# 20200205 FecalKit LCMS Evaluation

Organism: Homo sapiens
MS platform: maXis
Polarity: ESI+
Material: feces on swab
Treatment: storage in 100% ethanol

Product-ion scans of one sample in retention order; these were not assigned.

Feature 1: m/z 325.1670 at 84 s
ion 325.1639: 100, ion 225.1080: 29, ion 120.0520: 14, ion 323.1462: 12, ion 184.1179: 11, ion 215.1262: 11, ion 308.1007: 10, ion 97.0723: 10, ion 307.1010: 8, ion 84.0504: 8, ion 211.1306: 8, ion 226.1104: 8, ion 309.1679: 8, ion 237.1254: 8, ion 238.0984: 7, ion 291.1022: 7, ion 84.0115: 7, ion 83.0195: 7, ion 261.1089: 7, ion 249.0730: 6, ion 196.0340: 6, ion 165.0321: 6

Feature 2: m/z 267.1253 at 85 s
ion 267.1255: 100, ion 151.0505: 47, ion 96.0155: 18, ion 250.0925: 18, ion 124.0598: 18, ion 150.0676: 18, ion 222.0949: 17, ion 204.0477: 16, ion 85.0343: 13, ion 122.0404: 12, ion 201.0026: 12, ion 160.8964: 12, ion 184.9740: 12, ion 163.0185: 12, ion 172.0181: 12, ion 134.0676: 11, ion 218.0991: 11, ion 81.0015: 11, ion 83.0166: 11, ion 157.0548: 11, ion 127.0296: 10, ion 179.0558: 10

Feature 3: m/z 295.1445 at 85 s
ion 86.0658: 100, ion 293.1363: 27, ion 182.0627: 24, ion 178.9936: 14, ion 277.1368: 12, ion 210.0148: 11, ion 220.0882: 11, ion 212.9528: 11, ion 271.9943: 11, ion 261.0854: 10, ion 165.0770: 10, ion 181.0788: 10, ion 191.0131: 10, ion 204.1004: 9, ion 237.0964: 9, ion 118.8916: 9, ion 178.0649: 9, ion 180.0469: 9, ion 200.1196: 9, ion 275.0782: 9, ion 116.0429: 9, ion 211.1286: 9

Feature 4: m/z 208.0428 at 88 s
ion 162.0328: 100, ion 208.0441: 69, ion 163.0350: 28, ion 143.9756: 13, ion 125.9628: 12, ion 84.0486: 11, ion 135.0687: 9, ion 109.0484: 8, ion 116.0229: 8, ion 178.0727: 7, ion 144.0274: 7, ion 185.0317: 7, ion 193.1052: 6, ion 154.0703: 5, ion 161.9883: 5, ion 192.0768: 5, ion 129.0719: 4, ion 152.0447: 4, ion 156.9847: 4, ion 115.0270: 4, ion 151.0325: 4, ion 123.0179: 4

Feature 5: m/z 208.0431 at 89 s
ion 162.0325: 100, ion 208.0419: 79, ion 144.0188: 14, ion 116.0213: 5, ion 163.0327: 4, ion 136.0493: 4, ion 189.0341: 4, ion 148.0144: 3

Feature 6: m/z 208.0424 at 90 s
ion 162.0335: 100, ion 208.0428: 76, ion 144.0201: 14, ion 163.0355: 10

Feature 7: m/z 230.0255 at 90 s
ion 230.0279: 100, ion 186.0826: 17, ion 86.0664: 16, ion 101.0519: 15, ion 208.0914: 11, ion 130.0609: 10, ion 147.0194: 10, ion 209.1007: 10, ion 97.0087: 9, ion 171.0371: 9, ion 208.1263: 9, ion 167.0112: 9, ion 228.0128: 9, ion 151.0386: 8, ion 188.0536: 8, ion 175.0403: 8, ion 177.1234: 8, ion 197.1323: 8, ion 109.0833: 7, ion 212.0749: 7, ion 84.9305: 7, ion 169.0739: 7

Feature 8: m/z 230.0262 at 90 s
ion 230.0254: 100, ion 188.0506: 11, ion 125.9602: 9, ion 156.9623: 8, ion 151.0356: 7, ion 141.9983: 7, ion 228.0144: 6, ion 211.0981: 6, ion 212.1073: 6, ion 84.0469: 6, ion 152.0411: 6, ion 166.0034: 6, ion 201.0469: 6, ion 144.0540: 6, ion 214.0159: 6, ion 143.0432: 6, ion 184.1220: 6, ion 166.0987: 6, ion 116.0428: 5, ion 168.1264: 5, ion 209.9297: 5, ion 156.0785: 5

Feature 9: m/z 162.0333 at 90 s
ion 162.0331: 100, ion 144.0201: 14, ion 134.0386: 8, ion 130.0027: 7, ion 142.0158: 7, ion 144.9946: 6, ion 119.0033: 5, ion 122.9784: 5, ion 120.9610: 5, ion 160.0555: 5, ion 113.9590: 4, ion 97.9630: 4, ion 101.0320: 3, ion 139.9545: 3

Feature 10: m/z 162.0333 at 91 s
ion 162.0334: 100, ion 144.0208: 28, ion 116.0225: 14, ion 134.0350: 10, ion 131.0077: 6, ion 153.1810: 5, ion 99.9886: 5, ion 87.0122: 4, ion 84.9307: 4, ion 101.9184: 4, ion 117.0223: 4, ion 147.9825: 3, ion 122.0720: 2

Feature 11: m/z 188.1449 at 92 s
ion 188.1461: 100, ion 141.9324: 13, ion 100.0467: 12, ion 162.0341: 10, ion 145.0604: 10, ion 101.0304: 9, ion 164.0083: 9, ion 86.9295: 9, ion 170.1429: 8, ion 134.0340: 7, ion 145.0074: 7, ion 166.0233: 7, ion 146.0383: 7, ion 164.0477: 7, ion 114.0415: 7, ion 152.0551: 7, ion 136.0280: 6, ion 88.0797: 6, ion 169.0569: 6, ion 84.0121: 6, ion 129.9433: 6, ion 130.9747: 6

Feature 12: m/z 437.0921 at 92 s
ion 230.0247: 100, ion 231.0298: 27, ion 162.0315: 22, ion 140.0442: 13, ion 403.2037: 13, ion 229.9919: 12, ion 384.0546: 12, ion 327.3908: 12, ion 206.0959: 11, ion 173.0857: 11, ion 165.0320: 11, ion 306.0744: 11, ion 402.1762: 10, ion 142.0287: 10, ion 322.9938: 10, ion 324.1762: 10, ion 392.4229: 10, ion 400.1405: 10, ion 420.1227: 10, ion 146.0360: 10, ion 231.1096: 10, ion 271.1641: 10

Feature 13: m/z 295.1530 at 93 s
ion 136.0515: 100, ion 295.1527: 23, ion 137.0559: 11, ion 119.0211: 6, ion 249.1468: 6, ion 132.0780: 5, ion 91.0241: 4

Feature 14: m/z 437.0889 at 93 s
ion 230.0262: 100, ion 231.0302: 25, ion 208.0477: 12, ion 245.9884: 7, ion 261.1118: 6, ion 344.4239: 6, ion 417.1312: 6, ion 434.1356: 6, ion 200.0855: 5, ion 328.0987: 5, ion 174.0508: 5, ion 411.1319: 5, ion 147.0478: 5, ion 335.1572: 5, ion 343.1341: 5, ion 195.0635: 5, ion 267.0631: 5, ion 385.3423: 5, ion 393.2222: 5, ion 435.1466: 5, ion 239.0255: 5, ion 264.0054: 5

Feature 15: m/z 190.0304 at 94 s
ion 162.0325: 100, ion 164.0537: 12, ion 144.0206: 9, ion 179.0154: 9, ion 169.0821: 9, ion 116.0244: 7, ion 160.0331: 6, ion 130.9770: 6, ion 134.0353: 6, ion 163.0415: 6, ion 135.0580: 5, ion 82.9616: 4, ion 155.1133: 4, ion 114.9466: 4, ion 125.0706: 4, ion 119.0469: 4, ion 164.9656: 4, ion 125.9584: 3, ion 167.0078: 3, ion 116.9454: 3

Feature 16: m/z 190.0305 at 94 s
ion 162.0326: 100, ion 163.0363: 12, ion 148.0139: 10, ion 144.0193: 9, ion 130.9766: 7, ion 166.0025: 5, ion 112.9643: 4, ion 129.0659: 4, ion 134.0352: 4, ion 149.0374: 4, ion 84.0624: 4, ion 84.9288: 4, ion 179.0247: 3, ion 167.9634: 3, ion 137.0712: 3, ion 164.0079: 3

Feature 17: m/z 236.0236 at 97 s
ion 162.0318: 100, ion 236.0203: 23, ion 202.0049: 18, ion 144.0229: 16, ion 227.0192: 15, ion 163.0359: 12, ion 183.9879: 10, ion 145.0228: 9, ion 180.0370: 8, ion 116.0239: 8, ion 221.0091: 7, ion 192.0128: 7, ion 220.0116: 7, ion 121.0189: 6, ion 191.0338: 6, ion 184.9903: 6, ion 208.0415: 6, ion 150.0395: 6, ion 225.0591: 5, ion 137.0366: 5, ion 174.0023: 5, ion 206.0220: 5

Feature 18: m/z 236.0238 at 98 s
ion 162.0343: 100, ion 236.0224: 57, ion 199.9842: 27, ion 188.9863: 26, ion 192.0131: 24, ion 190.0280: 20, ion 202.0002: 18, ion 137.0528: 17, ion 205.9960: 16, ion 220.0048: 16, ion 182.0174: 15, ion 181.0941: 15, ion 174.0015: 14, ion 87.0351: 13, ion 130.0412: 13, ion 122.0417: 12, ion 133.0847: 12, ion 163.0391: 12, ion 109.0369: 11, ion 122.0546: 11, ion 164.0457: 11, ion 174.0580: 11

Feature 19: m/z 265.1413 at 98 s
ion 120.0547: 100, ion 265.1407: 45, ion 121.0578: 10, ion 245.9911: 8, ion 219.1315: 5, ion 86.0673: 4, ion 183.9884: 4, ion 106.0209: 4, ion 246.0590: 3, ion 116.0460: 3

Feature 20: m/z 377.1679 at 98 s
ion 377.1711: 100, ion 375.2019: 9, ion 345.6700: 8, ion 300.0665: 6, ion 208.0434: 6, ion 202.0007: 6, ion 264.0007: 5, ion 208.1000: 5, ion 199.9805: 4, ion 251.1222: 4, ion 325.1617: 4, ion 84.0123: 4, ion 205.0283: 4, ion 230.0287: 4, ion 145.0767: 4, ion 288.1389: 4, ion 375.1555: 4, ion 282.0271: 4, ion 225.0828: 3, ion 263.0868: 3, ion 205.0873: 3, ion 162.0350: 3

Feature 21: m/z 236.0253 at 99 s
ion 162.0326: 100, ion 190.0335: 19, ion 147.0366: 19, ion 163.0376: 18, ion 217.9706: 18, ion 227.0172: 16, ion 234.1523: 15, ion 86.0665: 14, ion 99.9623: 13, ion 212.9511: 13, ion 201.9936: 11, ion 219.9504: 11, ion 119.0207: 10, ion 148.0554: 10, ion 196.0700: 10, ion 84.0502: 10, ion 206.9924: 10, ion 207.9853: 10, ion 100.0458: 9, ion 158.9611: 9, ion 202.9850: 9, ion 116.0419: 9

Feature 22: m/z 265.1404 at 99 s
ion 120.0546: 100, ion 265.1396: 34, ion 219.1320: 8, ion 121.0562: 7, ion 118.0606: 3, ion 86.0649: 3

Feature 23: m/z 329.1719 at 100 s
ion 329.1709: 100, ion 229.1383: 11, ion 327.1605: 11, ion 245.9912: 7, ion 190.0332: 7, ion 261.0098: 6, ion 208.0451: 6, ion 266.0877: 6, ion 201.9984: 5, ion 311.1134: 5, ion 119.0609: 5, ion 196.0075: 5, ion 264.0000: 5, ion 265.0854: 5, ion 199.0766: 4, ion 216.0250: 4, ion 122.9943: 4, ion 179.0478: 4, ion 131.0566: 4, ion 192.0411: 4, ion 284.0924: 4, ion 302.8049: 4

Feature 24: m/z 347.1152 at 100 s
ion 167.0614: 100, ion 347.1111: 40, ion 217.9702: 21, ion 345.1821: 19, ion 345.1548: 17, ion 203.0868: 16, ion 176.0931: 15, ion 218.0893: 13, ion 228.1236: 13, ion 156.0379: 13, ion 120.0195: 13, ion 220.0192: 12, ion 307.2513: 12, ion 325.7877: 12, ion 167.9875: 12, ion 198.0065: 12, ion 255.0861: 12, ion 219.0486: 11, ion 303.0981: 11, ion 166.9843: 11, ion 119.0563: 11, ion 147.0280: 11

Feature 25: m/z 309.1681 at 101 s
ion 309.1677: 100, ion 101.0302: 14, ion 132.0526: 12, ion 167.0559: 12, ion 246.0575: 11, ion 183.9866: 11, ion 139.0506: 11, ion 235.9877: 10, ion 292.1318: 9, ion 145.0606: 9, ion 264.0151: 8, ion 137.0302: 8, ion 96.0145: 8, ion 80.9189: 8, ion 288.9167: 8, ion 249.0342: 8, ion 195.0909: 7, ion 304.1792: 7, ion 283.1205: 7, ion 180.1646: 7, ion 99.0255: 7, ion 245.0820: 7

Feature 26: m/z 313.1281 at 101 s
ion 236.0770: 100, ion 278.0878: 99, ion 260.0773: 73, ion 253.1053: 72, ion 208.0784: 61, ion 250.0971: 39, ion 311.1492: 31, ion 192.0817: 29, ion 235.0962: 25, ion 218.0634: 25, ion 237.0814: 24, ion 277.1033: 23, ion 254.1074: 20, ion 295.1202: 19, ion 279.0970: 17, ion 190.0674: 16, ion 242.0715: 16, ion 130.0614: 14, ion 116.0417: 14, ion 296.1088: 14, ion 222.0648: 14, ion 229.1121: 13

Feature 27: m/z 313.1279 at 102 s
ion 236.0765: 100, ion 253.1064: 71, ion 278.0901: 61, ion 313.1260: 60, ion 208.0804: 60, ion 260.0764: 50, ion 277.1069: 49, ion 218.0601: 33, ion 296.1011: 26, ion 192.0829: 23, ion 235.0899: 22, ion 311.1398: 19, ion 250.0937: 18, ion 237.0819: 17, ion 279.0902: 17, ion 162.0698: 17, ion 136.0520: 16, ion 150.0321: 16, ion 209.0776: 12, ion 261.0739: 12, ion 265.0955: 12, ion 146.0340: 10

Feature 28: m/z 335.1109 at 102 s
ion 335.1112: 100, ion 84.0519: 14, ion 244.1477: 13, ion 217.1144: 13, ion 275.0868: 13, ion 333.1044: 13, ion 333.1953: 11, ion 319.1632: 10, ion 291.1170: 9, ion 233.0283: 9, ion 176.0636: 9, ion 131.0227: 9, ion 137.0495: 9, ion 316.1092: 9, ion 316.1375: 9, ion 317.1269: 9, ion 104.0269: 9, ion 155.0527: 8, ion 187.0106: 8, ion 268.0500: 8, ion 333.1368: 8, ion 154.0289: 8

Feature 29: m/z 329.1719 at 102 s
ion 329.1740: 100, ion 327.1432: 7, ion 110.0425: 6, ion 311.1548: 5, ion 197.0861: 5, ion 229.1387: 5, ion 327.1801: 5, ion 255.0407: 5, ion 160.0790: 5, ion 301.1760: 4, ion 205.0826: 4, ion 136.0538: 4, ion 173.0578: 4, ion 235.1195: 4, ion 272.0449: 4, ion 285.1120: 4, ion 258.0108: 4, ion 275.0052: 4, ion 304.1120: 4, ion 235.0780: 4, ion 282.9468: 4, ion 165.1397: 4

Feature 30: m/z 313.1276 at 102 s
ion 278.0916: 100, ion 236.0757: 98, ion 208.0775: 79, ion 253.1062: 62, ion 260.0777: 56, ion 313.1319: 44, ion 250.0895: 33, ion 279.0954: 30, ion 296.1032: 26, ion 235.0902: 25, ion 254.1044: 24, ion 277.1119: 21, ion 192.0836: 21, ion 162.0666: 19, ion 229.1112: 15, ion 311.1480: 15, ion 217.0742: 13, ion 293.1418: 11, ion 311.1143: 10, ion 116.0441: 9, ion 107.0210: 8, ion 136.0498: 8

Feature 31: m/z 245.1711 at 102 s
ion 86.0644: 100, ion 245.1721: 62, ion 132.0768: 32, ion 214.0696: 25, ion 109.0460: 19, ion 156.0518: 19, ion 229.0977: 16, ion 202.1996: 16, ion 144.9950: 13, ion 186.0726: 12, ion 191.0382: 12, ion 127.9953: 11, ion 158.0676: 11, ion 240.9984: 11, ion 130.0605: 10, ion 158.0414: 10, ion 230.1021: 10, ion 107.0278: 10, ion 124.0590: 10, ion 124.9672: 10, ion 172.9964: 10, ion 84.0480: 9

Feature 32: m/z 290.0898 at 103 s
ion 290.0902: 100, ion 272.0793: 30, ion 108.0125: 11, ion 273.0789: 10, ion 157.0200: 10, ion 142.9555: 8, ion 245.0616: 8, ion 136.9353: 8, ion 192.0532: 8, ion 230.0663: 7, ion 288.1474: 7, ion 176.0761: 7, ion 262.0912: 7, ion 219.0772: 7, ion 272.1608: 7, ion 86.0630: 7, ion 119.0279: 7, ion 218.0519: 7, ion 254.8617: 7, ion 126.0670: 6, ion 131.0565: 6, ion 178.0695: 6

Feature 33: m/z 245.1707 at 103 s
ion 86.0658: 100, ion 245.1706: 49, ion 229.0941: 13, ion 156.0818: 7, ion 214.0683: 7, ion 132.0755: 6, ion 134.0339: 6, ion 149.0880: 5, ion 130.0404: 5, ion 187.0802: 4, ion 191.0083: 4, ion 151.0313: 4, ion 221.0281: 4, ion 129.0768: 4, ion 202.0455: 4, ion 204.0350: 4, ion 175.0102: 4, ion 118.0580: 4, ion 196.0955: 4, ion 130.0619: 3, ion 150.9622: 3, ion 176.9710: 3

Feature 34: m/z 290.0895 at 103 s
ion 290.0905: 100, ion 272.0763: 37, ion 230.0635: 28, ion 108.0150: 14, ion 273.0783: 11, ion 198.0398: 9, ion 114.0266: 8, ion 255.7909: 6, ion 288.1509: 6, ion 149.0399: 6, ion 150.0662: 6, ion 162.0659: 6, ion 271.1962: 5, ion 256.7960: 5, ion 199.0064: 5, ion 101.0327: 5, ion 112.9656: 5, ion 190.1028: 5, ion 201.0355: 5, ion 172.0685: 5, ion 252.9047: 5, ion 275.1432: 5

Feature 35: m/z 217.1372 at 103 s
ion 86.0667: 100, ion 217.1376: 44, ion 137.0056: 24, ion 125.9619: 23, ion 126.0642: 23, ion 170.0993: 21, ion 201.0550: 19, ion 152.0850: 18, ion 170.0744: 15, ion 172.0566: 14, ion 171.9753: 13, ion 176.9944: 13, ion 84.0508: 13, ion 144.0769: 13, ion 198.0946: 13, ion 144.0636: 12, ion 186.0621: 12, ion 100.0485: 12, ion 129.0759: 12, ion 164.0265: 12, ion 145.0520: 11, ion 155.0192: 11

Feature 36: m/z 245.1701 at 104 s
ion 86.0653: 100, ion 245.1687: 49, ion 132.0768: 14, ion 229.0942: 12, ion 214.0677: 11, ion 173.1107: 8, ion 84.0506: 8, ion 87.0677: 7, ion 149.0360: 5, ion 156.0527: 4, ion 210.0626: 4, ion 138.9816: 4, ion 227.1187: 4, ion 147.0863: 3, ion 150.9842: 3, ion 193.0455: 3, ion 230.0903: 3

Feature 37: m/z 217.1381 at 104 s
ion 86.0655: 100, ion 217.1361: 55, ion 126.0651: 29, ion 170.0999: 12, ion 108.9941: 12, ion 144.0415: 11, ion 185.0428: 9, ion 122.0442: 8, ion 195.0839: 8, ion 110.0680: 8, ion 156.0201: 7, ion 95.0184: 7, ion 136.9043: 7, ion 130.0158: 7, ion 174.9840: 7, ion 143.0484: 7, ion 208.0743: 6, ion 144.0592: 6, ion 155.0188: 6, ion 198.1331: 6, ion 104.0411: 6, ion 161.0606: 6

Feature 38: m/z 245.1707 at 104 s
ion 86.0657: 100, ion 245.1714: 70, ion 214.0696: 16, ion 186.0738: 6, ion 87.0675: 6, ion 199.1599: 5, ion 131.0231: 5, ion 132.0757: 5, ion 229.0940: 4, ion 209.9831: 4, ion 187.0755: 3, ion 149.0346: 3

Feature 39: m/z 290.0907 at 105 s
ion 290.0912: 100, ion 272.0755: 23, ion 273.0829: 12, ion 230.0669: 12, ion 108.0167: 12, ion 136.0496: 11, ion 84.0512: 10, ion 199.0080: 8, ion 217.0229: 8, ion 288.1010: 7, ion 231.0649: 7, ion 165.0326: 7, ion 231.0929: 6, ion 86.0657: 6, ion 151.0582: 6, ion 218.0741: 6, ion 221.9945: 5, ion 192.0126: 5, ion 288.2000: 5, ion 271.1462: 5, ion 163.0177: 5, ion 186.1279: 5

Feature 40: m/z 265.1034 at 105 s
ion 130.0247: 100, ion 131.0292: 26, ion 91.0237: 19, ion 221.0426: 15, ion 224.1105: 14, ion 136.0536: 12, ion 248.0770: 12, ion 263.1326: 11, ion 229.0676: 10, ion 147.0527: 10, ion 92.0286: 9, ion 84.0116: 9, ion 176.9464: 9, ion 201.9839: 9, ion 167.0329: 8, ion 249.1065: 8, ion 136.9088: 7, ion 220.1366: 7, ion 190.0378: 7, ion 129.0751: 7, ion 211.0394: 7, ion 112.0878: 7

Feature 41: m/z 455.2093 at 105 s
ion 223.0543: 100, ion 322.1309: 85, ion 437.1925: 67, ion 195.0580: 58, ion 116.0429: 49, ion 455.2127: 43, ion 438.2025: 26, ion 428.9772: 18, ion 191.0448: 15, ion 224.0557: 13, ion 279.0565: 12, ion 161.0380: 10, ion 323.1030: 10, ion 315.0757: 9, ion 389.0815: 9, ion 121.0521: 9, ion 193.0741: 9, ion 302.9740: 9, ion 339.0951: 9, ion 198.0738: 9, ion 312.1445: 9, ion 335.1927: 9

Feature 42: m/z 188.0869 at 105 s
ion 188.0875: 100, ion 163.9197: 14, ion 145.9051: 12, ion 129.0749: 8, ion 181.9307: 7, ion 166.9950: 7, ion 107.0486: 7, ion 165.0625: 6, ion 171.0771: 6, ion 112.0017: 6, ion 99.0264: 5, ion 136.0256: 5, ion 86.0681: 4, ion 131.0496: 4, ion 144.0567: 4, ion 82.0322: 4, ion 109.0364: 4, ion 141.9280: 4, ion 170.0364: 4, ion 144.0215: 4, ion 135.9962: 4, ion 160.0157: 4

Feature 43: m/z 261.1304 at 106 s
ion 100.0464: 100, ion 118.0590: 37, ion 261.1309: 36, ion 170.0369: 16, ion 214.0381: 15, ion 101.0307: 14, ion 188.0471: 13, ion 232.9958: 12, ion 243.1132: 12, ion 120.0536: 11, ion 101.0481: 11, ion 108.0271: 11, ion 84.0479: 10, ion 187.0667: 9, ion 239.1398: 9, ion 247.1380: 9, ion 242.0386: 9, ion 201.0420: 8, ion 84.0286: 8, ion 146.0341: 7, ion 203.1050: 7, ion 217.0153: 7

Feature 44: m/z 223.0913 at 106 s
ion 223.0913: 100, ion 193.0420: 12, ion 180.0812: 11, ion 209.9866: 11, ion 165.0440: 10, ion 200.9529: 10, ion 176.1116: 9, ion 205.0706: 8, ion 177.0354: 8, ion 167.9488: 7, ion 168.9571: 7, ion 170.0383: 6, ion 169.9499: 5, ion 176.0471: 5, ion 190.0195: 5, ion 191.1005: 5, ion 207.0139: 5, ion 199.9816: 5, ion 205.1743: 5, ion 135.0433: 5, ion 141.0278: 5, ion 187.0235: 5

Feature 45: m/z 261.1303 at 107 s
ion 100.0466: 100, ion 261.1279: 48, ion 118.0602: 45, ion 101.0304: 17, ion 86.0624: 10, ion 170.0384: 9, ion 235.0253: 9, ion 223.0329: 8, ion 188.0511: 7, ion 101.0483: 6, ion 237.0583: 5, ion 194.0097: 5, ion 203.0764: 5, ion 160.0577: 5, ion 84.0510: 5, ion 199.0065: 5, ion 169.0594: 4, ion 201.0539: 4, ion 95.0289: 4, ion 104.0223: 4, ion 240.0138: 4, ion 195.1049: 4

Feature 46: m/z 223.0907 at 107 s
ion 223.0887: 100, ion 123.0301: 15, ion 196.0915: 10, ion 180.0818: 10, ion 109.0754: 8, ion 150.0667: 8, ion 84.0539: 7, ion 150.0186: 6, ion 214.1155: 6, ion 162.0712: 6, ion 186.9863: 5, ion 212.0339: 5, ion 97.9395: 5, ion 177.9842: 5, ion 169.0563: 5, ion 198.9433: 5, ion 200.9794: 5, ion 111.9383: 5, ion 171.0559: 5, ion 86.0654: 4, ion 129.0800: 4, ion 190.9867: 4

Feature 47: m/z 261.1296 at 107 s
ion 100.0459: 100, ion 118.0598: 46, ion 261.1278: 45, ion 101.0298: 13, ion 101.0502: 10, ion 130.0594: 7, ion 245.0748: 7, ion 84.0509: 5, ion 126.0287: 5, ion 188.0523: 5, ion 133.0542: 4, ion 170.0013: 4, ion 135.8804: 4, ion 197.0492: 4, ion 243.0394: 4, ion 248.0756: 4, ion 119.0641: 4, ion 220.0245: 3, ion 216.1007: 3, ion 122.0267: 3, ion 209.0596: 3, ion 235.0948: 3

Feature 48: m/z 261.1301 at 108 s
ion 100.0465: 100, ion 261.1292: 73, ion 118.0596: 69, ion 101.0317: 13, ion 136.0503: 7, ion 86.0667: 7, ion 245.0772: 6, ion 129.0686: 5, ion 249.0566: 5, ion 226.1067: 4, ion 188.0472: 4, ion 220.9939: 4, ion 187.0104: 4, ion 235.0393: 4, ion 141.0598: 4, ion 172.0956: 4, ion 233.1399: 4, ion 156.9922: 4, ion 160.0535: 4, ion 150.0296: 4, ion 224.9760: 3, ion 230.0983: 3

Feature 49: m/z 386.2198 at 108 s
ion 386.2177: 100, ion 340.2137: 24, ion 156.0539: 8, ion 110.0430: 7, ion 190.0729: 6, ion 372.1382: 5, ion 140.0455: 5, ion 112.0591: 5, ion 280.1438: 4, ion 86.0668: 4, ion 341.1769: 4, ion 384.1341: 4, ion 188.9451: 4, ion 356.7950: 4, ion 284.0588: 4, ion 354.1298: 4, ion 276.0429: 3, ion 136.0567: 3, ion 157.0835: 3, ion 160.0550: 3, ion 340.6811: 3, ion 352.1142: 3

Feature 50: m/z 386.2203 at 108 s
ion 386.2217: 100, ion 156.0536: 13, ion 110.0445: 11, ion 340.2141: 10, ion 384.2040: 6, ion 133.0406: 4, ion 350.1126: 4, ion 384.1779: 4, ion 384.1216: 4, ion 344.1222: 3, ion 229.1349: 3, ion 126.0329: 3, ion 86.0700: 2, ion 356.7000: 2, ion 220.0573: 2, ion 169.0341: 2, ion 369.1053: 2, ion 271.0267: 2, ion 298.1558: 2, ion 186.0100: 2, ion 195.1265: 2, ion 201.0692: 2

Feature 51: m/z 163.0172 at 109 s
ion 163.0165: 100, ion 97.9916: 12, ion 141.9560: 10, ion 116.0237: 10, ion 107.0206: 8, ion 149.9920: 7, ion 144.9835: 7, ion 79.0248: 4

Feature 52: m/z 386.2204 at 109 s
ion 386.2216: 100, ion 340.2113: 7, ion 156.0542: 5, ion 110.0434: 4, ion 342.2295: 3, ion 116.0436: 2, ion 86.0672: 2, ion 136.0485: 2, ion 366.1017: 2, ion 217.1003: 2, ion 384.1365: 2, ion 122.0717: 2, ion 315.1649: 2, ion 219.0580: 2, ion 273.0182: 2, ion 95.0309: 2, ion 384.1776: 2, ion 326.1559: 2, ion 203.0628: 2, ion 329.3267: 2, ion 367.1578: 2, ion 152.0010: 2

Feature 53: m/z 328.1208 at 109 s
ion 328.1209: 100, ion 326.1608: 19, ion 280.1526: 14, ion 86.0662: 13, ion 209.0822: 12, ion 156.0595: 12, ion 130.0608: 12, ion 309.0096: 10, ion 225.0914: 10, ion 281.1489: 10, ion 170.0922: 9, ion 229.1396: 9, ion 264.9691: 9, ion 326.0782: 9, ion 120.0102: 9, ion 140.0237: 9, ion 243.0685: 9, ion 142.0440: 8, ion 220.0852: 8, ion 236.0541: 8, ion 250.0858: 8, ion 175.0591: 7

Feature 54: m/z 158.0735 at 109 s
ion 158.0738: 100, ion 143.0483: 13, ion 116.9483: 12, ion 128.9269: 11, ion 133.9547: 9, ion 106.9654: 7, ion 140.0840: 7, ion 115.9093: 5, ion 135.0385: 5, ion 115.9426: 5, ion 119.0165: 4, ion 132.0493: 4, ion 142.0421: 4, ion 136.0583: 4, ion 84.0132: 3, ion 131.0627: 3, ion 126.0347: 3, ion 84.9265: 2

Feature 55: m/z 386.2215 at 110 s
ion 386.2240: 100, ion 340.2128: 13, ion 110.0435: 9, ion 156.0535: 8, ion 384.1439: 8, ion 331.1518: 4, ion 116.0389: 4, ion 384.2165: 3, ion 128.0448: 3, ion 217.1043: 3, ion 239.0891: 3, ion 155.9797: 3, ion 312.1358: 3, ion 362.1556: 3, ion 314.6951: 3, ion 368.1401: 3, ion 270.1024: 3, ion 324.9553: 3, ion 267.1366: 2, ion 341.2291: 2, ion 81.0015: 2, ion 77.0059: 2

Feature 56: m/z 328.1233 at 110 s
ion 328.1228: 100, ion 140.0286: 18, ion 326.1587: 12, ion 111.0009: 7, ion 239.0831: 7, ion 175.0615: 7, ion 326.1996: 6, ion 309.0923: 6, ion 253.0875: 6, ion 249.1289: 6, ion 311.1321: 6, ion 162.9857: 5, ion 149.9901: 5, ion 191.0984: 5, ion 265.1173: 5, ion 168.0315: 5, ion 176.0076: 5, ion 179.0531: 5, ion 250.0891: 5, ion 142.0434: 5, ion 205.0644: 5, ion 326.1139: 5

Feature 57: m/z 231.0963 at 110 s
ion 158.0737: 100, ion 231.0966: 92, ion 214.0684: 43, ion 188.0510: 21, ion 159.0775: 16, ion 168.0598: 15, ion 130.0425: 14, ion 143.0497: 13, ion 154.0423: 9, ion 215.0690: 8, ion 144.0540: 7, ion 157.0656: 6, ion 189.0541: 5, ion 170.0742: 4, ion 128.0370: 4, ion 146.0368: 3, ion 190.0989: 3

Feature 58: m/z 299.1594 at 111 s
ion 299.1605: 100, ion 86.0665: 12, ion 136.0497: 10, ion 171.0921: 10, ion 157.1099: 10, ion 114.0406: 9, ion 84.0484: 8, ion 164.0618: 8, ion 280.1104: 7, ion 239.0520: 7, ion 202.9895: 6, ion 156.0430: 6, ion 208.0854: 6, ion 213.0584: 6, ion 269.0956: 6, ion 242.0890: 5, ion 237.1480: 5, ion 193.9740: 5, ion 211.0541: 5, ion 281.1266: 5, ion 267.0152: 5, ion 183.0682: 5

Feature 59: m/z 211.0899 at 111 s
ion 150.0665: 100, ion 211.0882: 76, ion 168.0808: 45, ion 193.0780: 24, ion 121.0545: 17, ion 189.0440: 16, ion 176.0485: 14, ion 125.9608: 12, ion 186.9433: 11, ion 142.0255: 11, ion 168.9340: 10, ion 181.0365: 10, ion 106.0366: 8, ion 144.0382: 8, ion 169.0844: 8, ion 192.0405: 8, ion 194.0549: 8, ion 164.0833: 8, ion 98.0655: 7, ion 81.0018: 7, ion 179.0249: 7, ion 187.0239: 7

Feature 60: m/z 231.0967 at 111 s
ion 158.0740: 100, ion 231.0971: 67, ion 214.0685: 38, ion 188.0518: 32, ion 168.0599: 26, ion 215.0734: 14, ion 130.0382: 11, ion 143.0490: 7, ion 154.0408: 6, ion 159.0839: 5, ion 146.0362: 5, ion 129.0772: 4, ion 131.0465: 4, ion 185.0908: 4, ion 189.0569: 4, ion 184.1035: 3, ion 138.0123: 3, ion 170.0732: 3

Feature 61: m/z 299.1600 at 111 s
ion 299.1604: 100, ion 116.0447: 11, ion 136.0712: 6, ion 157.1118: 4, ion 105.0415: 4, ion 166.0369: 4, ion 181.0786: 4, ion 282.1131: 4, ion 127.0756: 3, ion 164.0586: 3, ion 210.0686: 3, ion 243.0655: 3, ion 186.0779: 3, ion 89.0342: 3, ion 247.7907: 3, ion 254.0630: 3, ion 87.0493: 3, ion 213.1158: 3, ion 246.1121: 3, ion 257.0995: 3, ion 91.0236: 3, ion 219.1220: 3

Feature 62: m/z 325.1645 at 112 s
ion 325.1653: 100, ion 207.0946: 30, ion 323.1463: 5, ion 208.1005: 4, ion 101.0319: 3, ion 189.0787: 3, ion 225.1048: 3, ion 278.0743: 2, ion 123.0513: 2, ion 236.1108: 2, ion 151.0693: 2, ion 152.0388: 2, ion 218.1010: 2, ion 207.0151: 2, ion 219.0252: 2, ion 129.0778: 2, ion 107.0343: 2, ion 190.0942: 2, ion 146.0734: 1, ion 240.1270: 1, ion 308.1430: 1, ion 147.0542: 1

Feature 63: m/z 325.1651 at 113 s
ion 325.1656: 100, ion 207.0946: 24, ion 323.1479: 4, ion 208.0950: 4, ion 189.0828: 4, ion 101.0308: 3, ion 225.1074: 3, ion 323.1828: 3, ion 83.0183: 2, ion 307.1686: 1, ion 160.0532: 1, ion 189.0313: 1, ion 205.0459: 1, ion 149.0415: 1, ion 228.0301: 1, ion 285.1032: 1, ion 156.0547: 1, ion 261.0648: 1, ion 183.1282: 1, ion 136.0543: 1, ion 99.0615: 1, ion 116.0436: 1
